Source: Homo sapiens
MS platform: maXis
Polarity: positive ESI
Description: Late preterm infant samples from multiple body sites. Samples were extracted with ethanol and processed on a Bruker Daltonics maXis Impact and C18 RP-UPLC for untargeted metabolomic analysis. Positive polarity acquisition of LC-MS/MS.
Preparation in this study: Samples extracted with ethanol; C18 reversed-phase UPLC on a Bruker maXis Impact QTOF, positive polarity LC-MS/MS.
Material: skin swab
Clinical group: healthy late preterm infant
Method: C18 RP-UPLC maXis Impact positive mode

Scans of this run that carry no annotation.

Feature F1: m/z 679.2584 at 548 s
337.1096:44
338.1119:7
365.1409:100
366.1448:21
381.3892:10
645.6365:8
646.6419:3
677.4571:6

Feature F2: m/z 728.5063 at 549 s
117.0924:2
175.1328:1
186.1254:1
389.2613:1
505.3399:1
563.3823:1
724.9746:4
725.5014:11
725.8386:12
725.9737:1
726.1748:8
726.5045:7
726.8423:1
728.5062:100

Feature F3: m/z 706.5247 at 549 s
87.0446:9
108.0868:19
115.0771:12
117.0915:24
137.1075:11
157.1263:9
175.1366:23
233.1768:12
365.1411:100
366.1444:22
702.9684:13
703.4707:8
703.5436:10
704.4642:5

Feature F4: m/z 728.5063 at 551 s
175.1371:1
186.1251:1
389.2533:1
447.3032:1
505.3409:1
563.3804:1
621.4184:1
724.9797:2
725.5076:5
725.8370:6
726.1724:4
726.5024:2
726.8455:1
728.5060:100

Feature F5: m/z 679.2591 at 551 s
337.1089:44
338.1137:6
365.1411:100
366.1442:23
381.3895:9
645.6365:7
677.4628:4

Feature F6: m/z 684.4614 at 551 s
337.1096:7
338.1041:4
365.1418:9
366.1429:7
367.1475:10
381.3877:21
382.3897:6
645.6398:15
646.6416:12
661.4577:5
661.9547:4
680.9449:8
681.4547:9
684.4602:100

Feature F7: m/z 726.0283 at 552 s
117.0950:71
157.1194:20
175.1349:35
233.1765:38
313.2035:22
389.2574:27
447.3003:66
505.3382:27
563.3802:33
621.4305:29
679.4727:32
723.3982:50
724.4039:23
724.4738:100

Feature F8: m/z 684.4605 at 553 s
295.0147:5
337.1104:12
338.1159:7
365.1410:6
366.1407:18
367.1490:12
381.3891:20
382.3972:7
645.6399:14
646.6431:9
661.4617:5
680.9619:15
681.4506:9
684.4606:100

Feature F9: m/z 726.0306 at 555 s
115.0754:75
157.1074:35
157.1275:42
186.1293:71
233.1780:36
337.1100:100
389.2505:70
445.2822:36
447.2965:94
505.3427:77
563.3832:38
621.4279:56
724.4018:40
724.4558:38

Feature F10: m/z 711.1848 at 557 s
108.0863:40
115.0769:38
117.0925:28
157.1221:24
175.1362:23
337.1125:19
365.1424:86
366.1420:52
367.1524:19
707.3995:25
707.5004:26
708.4067:31
708.5103:20
709.4266:100

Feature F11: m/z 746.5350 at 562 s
117.0922:86
157.1051:30
157.1232:30
175.1358:53
186.1271:37
233.1790:37
331.2149:39
389.2549:96
447.2966:100
505.3409:85
563.3837:65
621.4264:61
679.4704:59
737.5079:38

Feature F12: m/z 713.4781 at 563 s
99.0820:3
108.0878:5
115.0760:7
117.0931:7
137.1068:3
166.1286:3
175.1359:5
337.1113:4
389.2593:6
447.3042:4
563.3741:4
621.4415:3
711.4343:10
713.4810:100

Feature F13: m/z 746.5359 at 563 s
115.0766:33
117.0922:92
175.1340:55
186.1266:33
331.2138:35
389.2552:91
447.2973:100
505.3403:95
506.3424:29
563.3815:84
564.3855:30
621.4258:69
679.4696:48
737.5087:39

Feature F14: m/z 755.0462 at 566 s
117.0922:47
157.1072:33
175.1367:43
186.1252:38
233.1737:30
337.1101:32
389.2536:73
445.2833:38
447.2995:100
505.3403:74
563.3832:69
621.4269:50
679.4694:47
737.5099:44

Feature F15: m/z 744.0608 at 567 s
115.0762:67
117.0909:73
157.1044:41
175.1342:64
233.1787:40
387.2392:43
389.2564:80
445.2838:48
447.2985:100
505.3395:92
563.3826:55
621.4244:80
679.4667:53
737.5069:40

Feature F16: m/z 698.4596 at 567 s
87.0433:3
117.0953:5
337.1105:5
384.3348:7
401.3566:4
646.4328:5
675.4523:10
695.5500:5
698.4553:100

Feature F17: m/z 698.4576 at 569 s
117.0928:3
337.1064:7
384.3355:4
675.4483:8
675.9379:4
695.4407:3
698.4554:100

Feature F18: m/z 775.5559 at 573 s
99.0816:21
115.0756:26
117.0917:65
157.1057:29
175.1354:50
233.1782:32
389.2551:71
447.2979:100
448.2990:25
505.3399:71
563.3824:60
621.4224:54
679.4650:44
737.5092:39

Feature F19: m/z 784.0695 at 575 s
115.0782:36
117.0918:55
157.1240:35
175.1371:82
186.1248:45
233.1807:48
389.2530:86
447.2953:76
505.3401:100
563.3833:71
564.3878:39
621.4259:77
679.4712:78
725.8305:37

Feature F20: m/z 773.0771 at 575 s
115.0770:30
117.0915:75
157.1068:30
175.1354:57
186.1262:41
233.1772:33
331.2140:29
389.2544:79
447.2970:100
505.3396:89
563.3835:83
621.4241:69
679.4653:62
737.5095:52

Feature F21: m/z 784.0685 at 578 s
115.0765:40
117.0927:54
175.1344:94
186.1264:59
331.2168:31
337.1134:28
389.2546:61
447.3007:58
448.2999:36
505.3405:75
563.3803:100
621.4192:44
679.4621:55
737.5093:51

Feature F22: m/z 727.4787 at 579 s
87.0445:6
108.0864:11
117.0934:9
137.1099:6
166.1315:6
233.1797:6
337.1144:5
505.3382:6
621.4268:6
704.4767:8
704.9774:7
725.5032:20
725.8384:53
727.4783:100

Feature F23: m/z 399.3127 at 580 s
115.9637:12
397.2953:8
399.3137:100

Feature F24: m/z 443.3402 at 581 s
333.1240:4
441.3247:10
443.3384:100

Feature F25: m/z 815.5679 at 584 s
157.1044:1
186.1245:2
233.1780:1
337.1079:3
338.1195:1
389.2590:1
447.2971:2
505.3385:2
563.3793:3
621.4263:2
679.4620:1
680.4752:1
795.5496:1
815.5681:100

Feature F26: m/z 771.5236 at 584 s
115.0726:4
175.1340:8
234.1805:4
387.2390:4
389.2569:6
445.2843:4
447.2983:4
503.3326:4
505.3369:9
563.3807:7
621.4262:6
679.4623:4
737.5150:5
771.5221:100

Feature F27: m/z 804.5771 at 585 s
117.0922:88
157.1042:36
175.1350:60
186.1260:35
331.2115:35
389.2559:68
447.2963:100
505.3388:93
563.3832:81
564.3842:29
621.4260:64
679.4677:53
737.5128:53
795.5449:34

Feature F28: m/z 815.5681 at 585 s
117.0891:1
175.1331:1
177.1235:1
186.1306:1
337.1059:1
389.2559:1
447.2979:2
505.3450:2
563.3882:1
621.4267:1
622.4333:1
679.4672:2
737.5175:1
815.5685:100

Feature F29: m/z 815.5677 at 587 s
117.0911:1
157.1042:1
175.1351:1
186.1241:1
233.1773:1
337.1133:1
389.2585:1
447.2938:2
505.3374:1
563.3814:2
621.4230:1
679.4673:1
737.5132:1
815.5672:100

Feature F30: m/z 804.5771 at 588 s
115.0760:45
117.0920:91
175.1357:53
186.1264:39
233.1773:35
331.2133:36
389.2559:75
447.2990:100
505.3389:87
563.3817:71
621.4224:67
679.4630:65
737.5110:60
795.5501:38

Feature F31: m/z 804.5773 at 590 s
115.0760:44
117.0921:66
157.1051:60
157.1233:43
175.1344:55
186.1255:43
233.1768:43
389.2546:83
447.2974:100
505.3385:78
563.3832:87
621.4238:67
679.4668:75
737.5124:46

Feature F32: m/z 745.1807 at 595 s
117.0887:3
157.1244:3
389.2564:4
409.2724:3
438.7989:3
467.3091:5
496.3323:4
505.3357:4
563.3832:4
745.1860:100

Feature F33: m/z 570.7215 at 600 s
155.0797:3
174.0747:7
175.0714:3
203.0970:4
204.0950:2
209.0338:2
232.1146:4
251.0592:2
261.1335:4
307.0981:3
365.1508:2
389.2591:2
539.2767:2
570.7207:100

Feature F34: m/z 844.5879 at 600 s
117.0901:1
186.1308:2
233.1749:1
244.1664:1
389.2550:2
447.2945:2
505.3426:2
563.3796:1
564.3791:1
621.4268:1
679.4641:2
737.4922:1
795.5450:1
844.5882:100

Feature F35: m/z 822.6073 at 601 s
87.0437:42
99.0811:28
108.0859:84
115.0758:45
117.0917:81
137.1069:33
157.1234:53
166.1291:14
175.1346:100
176.1398:13
233.1758:44
291.2212:14
309.2323:17
367.2770:13

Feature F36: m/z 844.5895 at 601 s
117.0921:2
157.1053:2
175.1367:2
186.1268:2
337.1140:1
389.2602:1
447.2977:2
505.3419:2
563.3875:1
621.4183:1
679.4691:1
737.4967:1
795.5335:1
844.5887:100

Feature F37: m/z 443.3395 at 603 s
441.3219:5
443.3377:100

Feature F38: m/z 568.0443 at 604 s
155.0813:39
174.0740:59
175.0708:41
203.0971:64
282.2824:100
283.2899:40
299.3105:43
310.3142:100
565.3417:37

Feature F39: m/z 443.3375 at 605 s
441.3242:9
443.3382:100

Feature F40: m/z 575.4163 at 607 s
108.0853:15
117.0933:8
137.1072:5
175.1350:9
337.1080:21
429.2929:5
447.3004:6
505.3287:5
563.3842:9
572.0631:6
573.4003:8
575.4174:100

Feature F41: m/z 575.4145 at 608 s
108.0863:23
117.0925:15
157.1224:13
175.1359:14
233.1797:10
282.2842:12
337.1085:12
389.2502:16
447.2926:20
503.3247:11
505.3338:14
563.3768:16
573.3967:11
575.4183:100

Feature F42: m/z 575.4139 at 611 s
87.0423:35
99.0818:32
108.0861:85
115.0758:26
117.0922:78
137.1075:46
157.1232:44
175.1353:52
233.1752:24
389.2533:66
447.2981:51
505.3369:45
563.3798:37
575.4200:100

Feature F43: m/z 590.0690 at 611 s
154.0581:1
155.0812:2
174.0742:4
175.0700:2
203.0950:4
204.0920:2
233.1171:2
249.0673:2
251.0606:2
307.0857:1
389.2550:2
409.2679:1
505.3343:2
590.0691:100

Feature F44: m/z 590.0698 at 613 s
117.0891:1
155.0798:1
174.0751:4
203.0930:3
232.1177:1
249.0675:2
251.0566:1
261.1355:2
307.1086:1
447.2993:2
505.3327:2
539.2758:1
563.3839:2
590.0690:100

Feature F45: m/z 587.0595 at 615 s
99.0805:36
155.0787:90
174.0738:79
175.0724:34
203.0948:45
204.0910:51
232.1142:48
233.1143:38
249.0649:35
290.1585:48
447.3000:79
505.3383:34
558.0167:100
564.3844:44

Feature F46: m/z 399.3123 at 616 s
116.9700:7
133.9755:7
396.4262:11
397.4355:5
399.3097:100

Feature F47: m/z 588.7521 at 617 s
115.0763:24
117.0932:29
155.0824:37
174.0714:100
182.0696:24
203.0958:40
232.1143:56
261.1351:44
262.1330:30
290.1578:36
447.2936:28
558.0170:78
563.3698:25
586.0500:35

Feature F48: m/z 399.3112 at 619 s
115.9662:9
133.9760:8
144.1413:5
396.4280:18
397.4282:11
399.3126:100

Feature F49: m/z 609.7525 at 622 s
115.0753:1
117.0900:2
155.0767:1
174.0735:2
263.1280:1
307.1084:1
365.1457:2
371.2435:1
389.2553:2
447.2941:3
505.3387:2
506.3363:2
563.3784:2
609.7491:100

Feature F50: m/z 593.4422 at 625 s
87.0439:39
108.0857:100
115.0764:45
117.0919:59
137.1079:27
157.1255:49
166.1301:28
175.1347:46
233.1756:31
331.2127:20
389.2543:41
447.2962:62
505.3414:55
563.3813:38

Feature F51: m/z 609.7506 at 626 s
155.0807:1
209.0314:1
232.1160:2
249.0625:1
261.1367:1
380.2507:1
389.2594:1
409.2663:1
438.2914:1
447.2997:1
496.3347:1
505.3311:1
563.3826:2
609.7508:100

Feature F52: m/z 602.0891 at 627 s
117.0918:45
351.2269:56
371.2472:44
380.2484:80
389.2577:84
409.2691:92
409.7737:46
438.2910:85
438.7946:54
447.2957:100
467.3141:72
467.8158:55
496.3318:74
505.3386:62

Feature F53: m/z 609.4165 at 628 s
117.0940:2
174.0730:2
203.0943:1
232.1181:2
249.0675:1
262.1342:2
380.2479:1
389.2556:1
409.2724:1
447.2937:2
467.3187:2
505.3364:2
563.3784:1
609.4163:100

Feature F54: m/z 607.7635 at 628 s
155.0772:80
174.0743:87
175.0724:57
203.0925:100
232.1165:75
233.1150:45
331.2135:59
389.2523:71
409.2698:53
447.2971:82
467.3150:45
496.3337:42
505.3399:64
605.4319:51

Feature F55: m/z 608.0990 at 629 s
117.0922:31
174.0748:100
203.0938:54
204.0902:36
232.1139:50
233.1767:29
249.0594:36
365.1475:31
409.2686:29
447.3022:39
505.3356:29
506.3453:38
563.3804:45
605.4451:29

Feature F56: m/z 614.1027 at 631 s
99.0786:35
108.0854:50
115.0764:22
157.1237:32
166.1274:25
175.1337:32
233.1767:33
445.2849:23
447.2952:61
563.3770:56
610.4230:100
610.7574:77
611.0895:60
611.3947:31

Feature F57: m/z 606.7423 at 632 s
115.0750:38
117.0910:100
155.0787:50
174.0733:39
175.0725:34
175.1321:67
203.0955:34
232.1152:49
233.1757:32
371.2424:40
389.2505:51
438.2972:32
447.2924:28
505.3394:36

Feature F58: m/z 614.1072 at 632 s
108.0877:96
115.0759:68
117.0896:40
137.1122:38
157.1212:41
166.1278:33
175.1355:55
233.1738:43
389.2563:47
447.2952:61
505.3417:61
610.4210:100
610.7513:82
611.0843:48

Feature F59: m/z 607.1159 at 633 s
99.0819:38
117.0918:100
174.0715:68
175.0720:60
175.1340:88
232.1171:35
233.1788:38
261.1343:39
389.2631:33
447.2975:45
563.3710:39
605.4199:38

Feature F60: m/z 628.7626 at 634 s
115.0781:1
117.0912:2
174.0731:2
209.0229:2
261.1391:2
380.2456:2
389.2559:2
409.2700:2
496.3369:2
563.3820:2
574.3951:2
621.4281:3
625.0451:2
628.7646:100

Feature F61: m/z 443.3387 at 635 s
441.3221:9
443.3391:100

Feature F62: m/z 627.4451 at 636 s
155.0793:5
174.0730:7
175.1342:5
203.0966:6
232.1171:9
261.1353:5
447.2988:7
467.3003:5
505.3349:7
542.0172:9
621.4237:7
624.0383:100
624.3827:7
625.0400:21

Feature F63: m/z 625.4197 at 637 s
477.9925:5
540.0101:11
558.0210:4
622.0330:100
623.0360:24

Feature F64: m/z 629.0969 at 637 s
117.0911:1
174.0740:1
286.8859:1
380.2562:1
389.2542:2
409.2748:2
438.2906:1
438.7907:1
447.2979:2
467.3139:1
505.3386:2
563.3841:2
621.4224:2
629.0974:100

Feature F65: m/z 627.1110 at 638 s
117.0917:7
203.0939:12
232.1138:8
380.2487:7
409.2675:8
438.2936:9
447.2948:10
505.3353:8
542.0148:10
563.3819:8
621.4236:8
623.0350:12
624.0380:100
625.0400:16

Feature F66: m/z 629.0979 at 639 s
117.0891:1
175.0710:1
232.1142:1
313.2000:1
371.2453:1
389.2536:2
409.2698:2
438.2910:2
447.2974:2
467.3114:1
505.3340:2
563.3899:2
621.4163:2
629.0977:100

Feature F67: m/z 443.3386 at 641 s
315.1001:6
399.2443:5
441.3230:12
443.3389:100

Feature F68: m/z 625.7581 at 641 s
393.9728:4
413.9799:3
455.9916:3
475.9955:5
477.9938:6
540.0092:16
541.0130:8
558.0189:6
622.0330:100
623.0356:95
624.0378:17

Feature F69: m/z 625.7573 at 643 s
393.9728:5
413.9814:3
455.9920:4
475.9964:5
477.9910:8
540.0096:16
541.0109:8
558.0196:6
622.0323:100
623.0359:100
624.0363:19

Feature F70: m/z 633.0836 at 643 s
174.0708:3
286.8850:7
288.8821:4
423.1902:3
447.2888:4
505.3407:5
563.3781:5
621.4268:5
629.0966:12
629.4324:78
629.7648:100
630.1000:48
630.4382:11
630.7701:6

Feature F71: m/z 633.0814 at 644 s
117.0900:5
175.1359:6
268.8762:4
286.8863:12
288.8833:9
331.2105:5
505.3442:7
563.3864:6
621.4230:5
629.1013:12
629.4318:100
629.7658:72
630.0978:46
630.4319:12

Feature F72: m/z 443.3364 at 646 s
399.2458:4
441.3257:10
443.3374:100

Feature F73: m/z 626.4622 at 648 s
478.9939:3
541.0093:9
623.0360:100
624.0377:25

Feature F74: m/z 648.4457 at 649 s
175.1350:2
232.1128:2
337.1071:25
338.1124:3
380.2511:3
389.2541:3
438.2918:2
447.2991:4
467.3119:3
496.3258:2
505.3398:2
563.3824:2
621.4235:2
648.4451:100

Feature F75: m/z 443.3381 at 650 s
389.1771:4
399.2407:5
441.3222:9
443.3381:100

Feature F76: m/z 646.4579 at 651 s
117.0914:54
203.0953:48
313.2002:53
337.1064:89
380.2479:52
389.2533:62
409.2686:100
438.2895:70
447.2955:89
467.3121:80
496.3283:54
505.3372:88
563.3796:88
621.4199:81

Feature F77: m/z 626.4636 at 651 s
117.0910:4
541.0120:10
542.0150:3
559.0214:4
622.0338:4
623.0352:100
624.0367:28

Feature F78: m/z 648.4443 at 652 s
117.0916:2
174.0734:1
337.1069:8
380.2490:2
389.2525:3
409.2704:2
447.2963:4
467.3126:2
467.8122:1
496.3298:2
505.3381:2
563.3834:2
621.4208:2
648.4438:100

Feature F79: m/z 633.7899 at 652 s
87.0444:39
99.0794:33
108.0860:100
115.0761:42
117.0922:65
137.1077:39
157.1224:53
166.1295:37
175.1333:70
233.1746:32
389.2547:38
447.2934:42
505.3353:51
621.4194:35

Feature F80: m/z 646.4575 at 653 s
117.0890:58
174.0739:61
203.0940:64
337.1086:72
380.2476:45
389.2527:77
409.2663:58
438.2928:79
438.7881:52
447.2959:100
467.3120:71
505.3371:78
525.3526:48
621.4219:92

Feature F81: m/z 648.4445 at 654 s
117.0911:1
337.1060:5
371.2423:1
380.2459:2
389.2528:2
409.2681:2
438.2904:2
447.2968:2
467.3159:1
496.3301:2
505.3391:2
563.3812:2
621.4214:2
648.4442:100

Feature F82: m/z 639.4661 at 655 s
117.0905:33
186.1250:39
380.2469:50
389.2549:56
409.2704:81
409.7725:33
438.2917:100
438.7949:38
447.2950:86
467.3109:75
467.8105:48
496.3311:71
505.3406:42
525.3543:41

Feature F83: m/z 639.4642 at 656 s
117.0903:39
380.2469:72
389.2529:53
409.2707:88
409.7695:38
438.2879:100
438.7934:59
447.2969:81
467.3120:73
467.8144:40
496.3311:74
505.3380:52
525.3574:41
563.3813:38

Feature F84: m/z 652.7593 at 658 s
203.0955:4
209.0356:4
232.1211:5
337.1082:92
338.1073:12
339.1131:5
481.2370:5
563.3802:7
621.4046:5
648.7786:18
649.1137:100
649.4460:64
649.7819:19
650.1163:6

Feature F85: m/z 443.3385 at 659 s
399.2519:4
441.3203:6
443.3369:100

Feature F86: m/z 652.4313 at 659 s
247.0453:4
337.1071:63
338.1094:10
447.2954:7
481.2396:4
505.3383:4
563.3770:4
621.4216:9
622.4254:5
648.4420:18
648.7781:92
649.1108:100
649.4480:42
649.7814:17

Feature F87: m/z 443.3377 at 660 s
399.2352:4
441.3253:5
443.3381:100

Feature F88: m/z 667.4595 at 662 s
117.0890:4
174.0740:2
302.2004:2
331.2155:3
351.2254:3
438.2902:3
447.2981:5
467.3135:5
503.3185:3
505.3320:3
525.3531:4
554.3778:2
621.4214:5
667.4573:100

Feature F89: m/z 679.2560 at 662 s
270.8736:5
288.8772:3
337.1074:53
338.1137:8
365.1369:100
366.1408:20
677.4141:7

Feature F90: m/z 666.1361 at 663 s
117.0913:75
380.2509:58
389.2570:100
390.2566:46
409.2697:60
438.2834:44
447.2959:57
467.3062:45
467.8138:48
496.3324:53
505.3419:45
563.3835:70
621.4128:65
663.4731:69

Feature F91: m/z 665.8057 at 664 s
117.0931:62
261.1355:63
389.2517:93
409.2642:78
438.2915:73
447.2975:80
467.3135:88
467.8139:76
496.3322:87
505.3377:73
525.3586:59
563.3784:91
621.4268:99
663.4633:100
